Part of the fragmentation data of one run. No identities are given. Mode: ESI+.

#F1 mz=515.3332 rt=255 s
61.002|5; 119.128|6; 192.211|7; 280.151|7; 335.984|6; 515.333|100

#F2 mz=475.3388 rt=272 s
52.018|2; 55.948|2; 108.149|2; 133.890|2; 242.229|2; 325.381|2; 341.181|2; 433.284|11; 434.289|3; 475.341|100

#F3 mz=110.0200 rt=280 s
67.055|18; 72.938|5; 77.999|14; 79.055|2; 87.004|100; 88.004|4; 96.009|9

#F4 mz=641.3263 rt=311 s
212.066|32; 224.066|100; 225.068|8; 269.990|5; 293.355|6; 315.165|7; 337.150|65; 349.151|6

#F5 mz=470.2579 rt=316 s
93.859|6; 119.154|5; 358.759|6; 429.230|27; 447.242|100; 448.246|11

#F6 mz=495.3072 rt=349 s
53.990|4; 68.966|5; 87.119|5; 104.107|27; 182.024|5; 184.074|37; 213.865|5; 244.801|6; 261.269|5; 300.066|6; 440.664|6; 461.819|6; 495.306|100

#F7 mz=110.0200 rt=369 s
67.055|5; 69.045|3; 72.937|4; 77.999|15; 81.070|3; 86.006|3; 87.004|100; 88.004|4; 90.948|2; 96.009|8

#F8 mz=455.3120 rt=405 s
70.065|31; 74.106|6; 82.866|7; 217.986|7; 432.230|7; 455.311|100

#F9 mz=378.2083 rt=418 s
154.983|6; 281.728|7; 335.165|29; 337.181|100; 337.674|7; 338.184|9; 355.192|40

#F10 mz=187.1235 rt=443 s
59.991|3; 84.960|4; 88.021|25; 90.065|3; 113.101|4; 122.964|15; 168.077|4; 187.122|100

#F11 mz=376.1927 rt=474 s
117.981|4; 293.992|4; 331.133|6; 333.150|17; 335.166|100; 336.170|16

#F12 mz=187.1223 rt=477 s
83.086|2; 88.021|22; 122.964|12; 187.122|100

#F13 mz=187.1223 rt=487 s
73.923|2; 83.085|4; 84.030|2; 88.021|14; 122.965|14; 145.981|3; 165.165|2; 187.123|100

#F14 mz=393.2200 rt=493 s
52.044|5; 120.062|7; 217.952|6; 260.000|6; 302.347|6; 307.134|22; 309.150|13; 311.167|9; 327.162|9; 329.177|100; 347.187|28; 382.199|6

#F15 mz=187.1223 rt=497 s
57.061|2; 61.977|2; 83.085|3; 88.021|16; 122.964|16; 154.954|3; 180.114|2; 187.122|100

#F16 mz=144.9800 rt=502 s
62.929|20; 103.955|15; 121.966|100; 144.982|4

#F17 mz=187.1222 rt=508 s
77.043|2; 86.041|2; 88.022|19; 96.923|2; 122.964|14; 187.123|100

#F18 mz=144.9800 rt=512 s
62.929|19; 103.955|13; 121.966|100; 144.982|4

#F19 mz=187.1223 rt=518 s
83.085|2; 88.021|10; 122.964|12; 145.980|3; 187.122|100

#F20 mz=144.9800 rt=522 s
62.929|20; 103.955|14; 121.966|100; 144.982|3

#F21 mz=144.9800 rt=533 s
62.929|20; 103.955|12; 121.966|100; 144.982|4

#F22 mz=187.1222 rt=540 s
72.018|1; 88.021|11; 122.964|15; 145.980|2; 187.122|100

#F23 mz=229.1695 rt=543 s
148.086|2; 229.169|100

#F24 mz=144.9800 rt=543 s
62.929|20; 103.955|12; 120.965|3; 121.966|100; 144.982|5

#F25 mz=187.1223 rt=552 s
88.021|11; 122.964|13; 145.980|3; 187.122|100

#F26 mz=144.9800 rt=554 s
62.929|19; 103.955|13; 121.966|100; 144.982|4

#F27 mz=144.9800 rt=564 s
62.929|20; 103.955|13; 121.966|100; 144.982|6

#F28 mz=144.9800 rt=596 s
62.929|19; 103.955|11; 121.966|100; 144.982|3

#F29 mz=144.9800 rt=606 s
62.929|18; 103.956|15; 121.966|100; 144.982|4

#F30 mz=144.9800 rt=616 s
62.929|17; 103.955|12; 121.966|100; 144.982|4

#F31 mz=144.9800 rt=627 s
62.929|21; 103.955|12; 121.966|100; 144.982|5

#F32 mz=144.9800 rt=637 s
62.929|20; 103.955|12; 121.966|100; 144.981|3

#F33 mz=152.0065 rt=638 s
72.888|12; 88.004|100; 89.002|14; 97.010|24; 115.965|20

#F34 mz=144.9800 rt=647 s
62.929|17; 103.955|12; 121.966|100; 144.982|5

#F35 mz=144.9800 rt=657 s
62.929|18; 103.955|12; 121.966|100; 144.982|3

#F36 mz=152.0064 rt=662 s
88.004|100; 88.896|12; 97.009|65; 100.014|13; 111.020|15; 115.964|14

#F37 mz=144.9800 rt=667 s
62.929|23; 103.955|15; 121.966|100; 144.982|5

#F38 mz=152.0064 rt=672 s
60.965|9; 65.034|8; 88.004|100; 97.010|37; 107.014|10; 111.020|11; 115.964|13

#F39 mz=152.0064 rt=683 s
73.072|11; 88.004|100; 97.009|49; 115.964|12; 117.959|13

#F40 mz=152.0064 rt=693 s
58.947|7; 88.004|100; 97.010|20

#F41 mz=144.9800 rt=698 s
62.929|18; 103.955|17; 120.965|3; 121.966|100

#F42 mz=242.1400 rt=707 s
115.139|6; 184.889|37; 200.118|7; 242.143|100

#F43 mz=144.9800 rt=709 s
62.929|19; 103.955|18; 121.966|100; 144.982|3

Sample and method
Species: Rattus
Instrument: Q Exactive
Preparation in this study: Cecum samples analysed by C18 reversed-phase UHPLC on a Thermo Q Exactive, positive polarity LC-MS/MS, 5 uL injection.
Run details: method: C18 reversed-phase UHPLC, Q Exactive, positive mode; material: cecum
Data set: SEED - Rat Cecum
Keywords: SEED, CMI, rat, cecum
